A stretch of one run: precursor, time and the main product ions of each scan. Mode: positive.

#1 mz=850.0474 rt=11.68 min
150.055 49
312.300 51
319.939 70
408.247 49
451.956 77
483.004 52
617.050 56
807.827 75
807.930 63
808.004 999
809.015 96
847.090 72
847.294 52
850.051 546

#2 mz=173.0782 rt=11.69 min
109.102 83
130.059 63
130.931 43
132.066 40
151.947 70
155.981 61
169.954 90
173.077 999

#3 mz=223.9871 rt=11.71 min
138.976 177
140.996 146
151.125 111
159.942 146
161.969 126
182.960 146
184.984 126
197.982 116
200.972 999
202.974 111
206.193 116
207.165 182
210.011 116
222.171 141

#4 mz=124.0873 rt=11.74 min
75.100 8
124.087 999

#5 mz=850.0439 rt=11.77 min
184.067 84
324.812 75
335.992 82
337.964 79
446.709 91
451.959 128
543.951 106
563.972 84
721.940 75
777.161 75
807.995 999
808.991 335
810.000 99
850.049 238

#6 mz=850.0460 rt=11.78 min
135.098 84
204.085 162
228.905 87
328.964 128
463.009 152
477.828 84
484.245 84
596.577 93
653.722 87
668.812 100
675.993 221
807.997 999
809.012 221
850.041 548

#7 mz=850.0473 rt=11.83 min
118.083 85
230.069 83
241.946 73
245.932 112
248.916 63
286.303 73
471.957 85
675.992 124
803.550 78
807.823 80
808.003 999
809.012 283
815.144 76
850.050 222

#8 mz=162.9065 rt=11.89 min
104.943 143
117.981 182
118.968 78
123.089 96
162.906 999

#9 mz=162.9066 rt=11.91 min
110.072 61
116.953 92
117.979 211
122.070 127
124.085 104
133.979 100
145.078 92
162.906 999

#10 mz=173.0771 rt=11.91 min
89.073 71
130.063 76
133.938 91
150.962 57
173.078 999

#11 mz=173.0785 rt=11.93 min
86.097 107
122.037 84
130.071 136
173.079 999

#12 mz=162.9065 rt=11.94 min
106.849 77
117.967 115
120.970 115
122.085 73
143.960 85
145.957 58
162.906 999

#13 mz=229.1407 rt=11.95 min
78.973 158
115.966 100
141.991 163
150.064 153
153.992 96
158.066 120
163.960 96
205.992 91
211.126 129
229.141 999

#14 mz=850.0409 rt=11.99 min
192.111 94
344.927 97
419.873 116
579.092 131
655.992 127
656.989 105
675.972 247
696.016 191
776.488 97
808.001 999
808.683 123
809.012 554
845.597 97
850.052 550

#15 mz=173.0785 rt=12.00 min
87.980 73
117.055 82
130.048 104
137.073 73
151.943 146
173.078 999

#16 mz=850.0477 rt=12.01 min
110.106 120
136.042 97
175.034 78
257.962 133
282.823 97
284.815 99
301.258 78
357.941 110
425.831 81
605.460 81
645.936 89
662.620 89
808.001 999
850.038 167

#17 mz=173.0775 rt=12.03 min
91.057 49
129.981 39
130.059 71
139.102 35
143.089 49
144.079 33
146.093 35
147.988 47
155.977 49
169.951 37
173.078 999

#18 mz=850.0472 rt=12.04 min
137.019 110
175.982 120
184.891 94
387.951 97
543.950 241
563.961 174
630.341 104
693.998 117
808.005 999
809.000 404
809.995 104
829.728 177
846.103 120
850.047 675

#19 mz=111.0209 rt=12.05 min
88.005 309
92.950 152
97.011 999
98.006 133
100.016 185
106.016 899
107.011 190
109.018 319

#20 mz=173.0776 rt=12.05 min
113.924 71
130.061 235
151.939 78
155.976 85
173.078 999

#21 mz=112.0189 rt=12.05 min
78.985 140
88.008 423
89.006 179
90.001 175
97.010 999
97.077 148
98.010 122
100.013 746
101.013 105
106.017 851
107.013 323
108.067 135
109.020 401
110.017 100

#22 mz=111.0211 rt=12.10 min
79.002 377
88.006 993
97.013 725
98.019 183
100.014 394
106.017 999
109.021 148

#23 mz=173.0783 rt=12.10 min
115.964 88
126.123 71
130.058 227
132.087 64
133.927 64
134.105 122
144.100 85
151.942 88
157.077 51
158.070 81
173.077 999

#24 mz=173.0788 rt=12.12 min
130.064 154
132.105 96
133.041 112
151.936 100
173.076 999

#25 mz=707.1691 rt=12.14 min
223.065 106
225.040 98
225.058 97
287.003 72
299.059 120
355.067 138
356.064 78
357.064 133
371.095 123
372.102 144
373.104 152
431.082 75
447.128 103
707.170 999

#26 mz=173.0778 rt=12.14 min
99.058 55
102.054 86
130.064 198
132.063 99
151.943 65
157.125 47
173.079 999

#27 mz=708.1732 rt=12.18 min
90.977 112
131.999 115
225.042 276
227.048 115
285.007 164
298.087 106
299.073 106
374.102 106
394.777 118
439.199 192
447.116 109
505.109 121
706.114 174
708.170 999

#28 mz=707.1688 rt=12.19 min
225.049 63
286.010 61
299.085 69
301.059 65
357.063 120
359.029 61
371.102 145
372.100 200
373.102 196
429.090 56
447.117 82
579.988 61
703.523 62
707.171 999

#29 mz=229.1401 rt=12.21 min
86.099 64
119.974 140
132.987 37
161.021 72
182.893 40
184.889 169
186.990 48
229.141 999

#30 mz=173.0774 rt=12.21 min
126.097 82
130.066 66
131.123 53
158.075 60
173.079 999

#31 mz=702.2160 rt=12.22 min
223.064 371
225.044 471
285.011 243
297.078 328
299.060 519
355.068 357
356.069 238
359.026 447
371.100 628
372.097 528
373.084 385
429.098 476
445.120 999
446.117 228

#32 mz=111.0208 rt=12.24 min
79.001 107
87.999 107
88.009 111
91.010 107
97.011 999
98.008 463
100.011 145
101.010 100
102.957 86
103.954 93
106.014 446
107.014 107
109.020 487
111.021 86

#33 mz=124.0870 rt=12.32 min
123.091 201
123.968 14
123.996 27
124.040 185
124.087 999

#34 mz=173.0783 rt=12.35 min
127.114 111
130.064 106
173.076 999

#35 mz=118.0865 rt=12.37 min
76.935 51
118.087 999

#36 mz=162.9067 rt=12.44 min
80.948 95
107.060 66
117.978 87
119.977 186
122.073 135
130.015 47
133.977 55
143.957 186
147.038 128
162.906 999

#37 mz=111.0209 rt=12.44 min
88.006 871
97.010 598
98.011 316
100.017 196
106.015 999
109.020 470

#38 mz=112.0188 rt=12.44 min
76.989 209
83.064 133
88.006 105
89.003 109
97.006 143
98.008 590
100.012 409
101.010 152
105.980 81
106.016 999
107.971 95
109.023 671
110.018 114

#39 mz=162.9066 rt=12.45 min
75.887 109
83.060 93
115.961 74
117.962 62
117.982 140
136.075 89
137.984 82
162.908 999

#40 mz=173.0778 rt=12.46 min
130.057 155
133.930 60
150.979 54
155.063 67
173.077 999

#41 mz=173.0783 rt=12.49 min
130.065 33
149.970 60
173.080 999

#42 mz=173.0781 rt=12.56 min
130.057 214
149.946 28
153.046 36
169.944 39
173.079 999

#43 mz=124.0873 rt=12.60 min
115.964 6
124.088 999

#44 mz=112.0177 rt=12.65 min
88.005 388
89.002 224
90.002 145
92.007 133
97.009 999
98.009 418
100.944 85
106.016 708
109.019 430

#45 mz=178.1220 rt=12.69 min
91.055 120
101.121 81
136.932 36
153.934 39
161.107 42
178.125 999

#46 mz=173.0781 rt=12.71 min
93.045 26
130.063 72
131.083 58
144.102 58
148.925 34
151.945 41
155.060 46
173.081 999

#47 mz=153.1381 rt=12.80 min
136.114 49
153.139 999

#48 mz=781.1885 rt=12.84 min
124.085 101
167.055 160
325.283 83
355.072 131
356.071 160
359.028 90
371.100 201
372.091 169
373.101 233
445.112 122
447.114 128
693.989 90
778.087 131
781.193 999

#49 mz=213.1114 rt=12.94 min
90.056 86
130.086 143
130.935 60
131.085 152
132.091 63
169.946 48
172.082 39
213.114 999

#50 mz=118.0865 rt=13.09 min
88.007 87
118.086 999

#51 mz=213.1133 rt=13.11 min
212.141 133
212.167 103
213.113 999
213.153 60

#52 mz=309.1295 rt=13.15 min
91.983 65
107.966 79
125.064 76
138.910 115
140.903 71
151.091 65
162.993 62
175.044 85
175.114 100
228.203 71
243.115 71
262.879 73
290.251 59
309.126 999

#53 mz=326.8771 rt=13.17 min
90.978 999
158.966 929
184.893 171
220.868 166
225.014 161
245.875 161
261.891 778
263.879 281
279.877 161
279.903 653
282.903 181
286.816 231
325.199 196
325.336 166

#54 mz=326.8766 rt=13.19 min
90.978 686
158.965 999
160.914 141
233.898 159
243.889 197
257.132 124
261.893 604
263.888 189
264.882 133
279.904 416
284.911 369
284.960 129
286.896 171
312.196 133

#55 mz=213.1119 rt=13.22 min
130.085 169
169.947 52
173.080 47
179.100 47
187.835 87
198.085 55
198.242 52
213.114 999

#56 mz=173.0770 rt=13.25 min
83.086 73
90.977 60
104.046 52
130.062 129
144.098 68
173.074 999

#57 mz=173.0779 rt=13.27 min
126.128 83
130.065 151
136.045 55
173.078 999

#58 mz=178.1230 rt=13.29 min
91.055 553
119.052 999
124.079 535
135.927 285
136.923 214
150.073 856
162.105 410

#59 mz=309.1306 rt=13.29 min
82.946 244
159.095 174
161.017 70
177.096 98
195.054 178
209.069 98
220.875 127
226.953 131
253.996 66
284.887 70
287.202 216
307.119 113
309.131 999

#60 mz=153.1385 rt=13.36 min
125.030 47
153.139 999

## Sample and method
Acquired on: maXis
Run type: blank
Data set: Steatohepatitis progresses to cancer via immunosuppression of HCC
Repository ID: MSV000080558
